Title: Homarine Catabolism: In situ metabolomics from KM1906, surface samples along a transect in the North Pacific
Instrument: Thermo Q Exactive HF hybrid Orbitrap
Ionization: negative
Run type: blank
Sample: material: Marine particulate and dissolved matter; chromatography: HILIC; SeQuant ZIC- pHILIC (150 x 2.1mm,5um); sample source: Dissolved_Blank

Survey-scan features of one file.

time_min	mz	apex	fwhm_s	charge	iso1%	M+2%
18.79	125.035	1.5e5	4	-	-	-
18.79	140.046	7.1e4	7	-	-	-
18.79	138.030	6.8e4	7	-	-	-
18.79	72.992	6.8e4	11	-	-	-
18.79	112.039	4.8e4	7	-	-	-
18.82	300.905	1.1e5	31	-	-	-
18.82	227.044	1.0e5	20	-	-	-
18.82	61.027	6.7e4	8	-	-	-
18.85	398.874	9.3e4	50	-	-	-
18.87	211.912	3.2e5	14	-	-	-
18.87	74.993	9.2e4	34	-	-	-
18.87	420.856	4.8e4	13	-	-	-
18.87	282.856	3.7e4	5	-	-	-
18.89	310.903	1.4e5	111	-	-	-
18.89	212.019	1.4e5	7	-	-	-
18.89	91.980	3.8e4	5	-	-	-
18.90	313.931	9.3e4	47	-	-	-
18.90	88.003	8.0e4	111	-	-	-
18.92	112.998	5.4e4	9	-	-	-
18.93	61.001	3.2e5	8	-	-	-
18.95	235.122	6.4e4	15	-	-	-
18.95	170.028	4.7e4	14	-	-	-
18.96	113.035	8.2e4	15	-	-	-
18.96	200.986	5.8e4	9	-	-	-
18.98	87.044	2.9e5	54	-	-	-
18.98	73.028	2.5e5	240	-	-	-
18.98	151.040	6.7e4	19	-	-	-
18.98	134.072	5.8e4	7	-	-	-
18.99	212.235	2.0e5	15	-	-	-
18.99	77.968	4.7e4	8	-	-	-
19.01	131.036	1.9e5	12	-	-	-
19.01	298.914	1.4e5	19	-	-	-
19.01	189.078	1.3e5	7	-	-	-
19.01	149.046	1.1e5	8	-	-	-
19.01	96.056	7.7e4	10	-	-	-
19.01	172.062	7.0e4	8	-	-	-
19.01	198.079	6.2e4	11	-	-	-
19.01	123.019	4.6e4	15	-	-	-
19.03	166.062	8.2e4	13	-	-	-
19.03	268.925	7.7e4	28	-	-	-
19.03	102.055	6.3e4	21	-	-	-
19.04	96.008	8.4e4	40	-	-	-
19.04	146.035	7.3e4	7	-	-	-
19.04	244.906	6.4e4	32	-	-	-
19.04	458.840	5.8e4	16	-	-	-
19.04	157.011	5.6e4	18	-	-	-
19.04	103.998	3.9e4	7	-	-	-
19.06	133.040	6.4e4	9	-	-	-
19.07	144.056	8.2e4	12	-	-	-
19.09	184.938	6.8e4	9	-	-	-
19.09	216.089	5.8e4	7	-	-	-
19.10	283.630	6.7e4	17	-	-	-
19.10	140.977	6.5e4	9	-	-	-
19.10	72.008	4.1e4	7	-	-	-
19.12	358.881	1.1e5	93	-	-	-
19.12	74.992	6.4e4	6	-	-	-
19.13	257.925	4.3e4	6	-	-	-
19.15	196.936	7.6e4	79	-	-	-
19.15	95.975	4.5e4	6	-	-	-
19.17	114.933	4.5e4	8	-	-	-
19.18	61.036	6.3e4	11	-	-	-
19.18	61.027	6.1e4	7	-	-	-
19.18	233.924	6.1e4	18	-	-	-
19.18	146.024	4.7e4	7	-	-	-
19.20	204.913	1.1e5	69	-	-	-
19.23	135.944	2.2e5	169	-	-	-
19.23	61.009	6.3e4	4	-	-	-
19.23	220.936	5.7e4	18	-	-	-
19.23	84.019	5.6e4	15	-	-	-
19.26	250.948	6.2e4	19	-	-	-
19.26	360.889	5.2e4	13	-	-	-
19.29	157.011	1.3e5	10	-	-	-
19.29	212.241	1.3e5	50	-	-	-
19.29	112.998	9.6e4	17	-	-	-
19.29	135.035	7.7e4	29	-	-	-
19.29	146.097	7.5e4	15	-	-	-
19.29	158.016	6.3e4	14	-	-	-
19.29	63.961	4.8e4	10	-	-	-
19.29	91.980	4.5e4	8	-	-	-
19.31	117.018	8.6e4	20	-	-	-
19.31	143.071	5.7e4	7	-	-	-
19.32	61.002	1.6e5	8	-	-	-
19.32	227.043	7.9e4	7	-	-	-
19.32	268.925	5.1e4	5	-	-	-
19.35	292.892	9.4e4	19	-	-	-
19.35	87.019	8.5e4	13	-	-	-
19.35	140.977	6.1e4	7	-	-	-
19.35	235.122	5.5e4	9	-	-	-
19.37	211.912	2.5e5	16	-	-	-
19.37	212.235	2.1e5	22	-	-	-
19.41	61.036	8.8e4	21	-	-	-
19.41	233.924	7.6e4	29	-	-	-
19.41	170.028	4.4e4	6	-	-	-
19.43	61.115	2.0e5	19	-	-	-
19.43	212.877	1.4e5	21	-	-	-
19.43	87.008	9.4e4	72	-	-	-
19.44	165.078	8.1e4	12	-	-	-
19.44	63.961	7.4e4	10	-	-	-
19.44	276.932	6.0e4	5	-	-	-
19.46	92.024	3.2e5	13	-	-	-
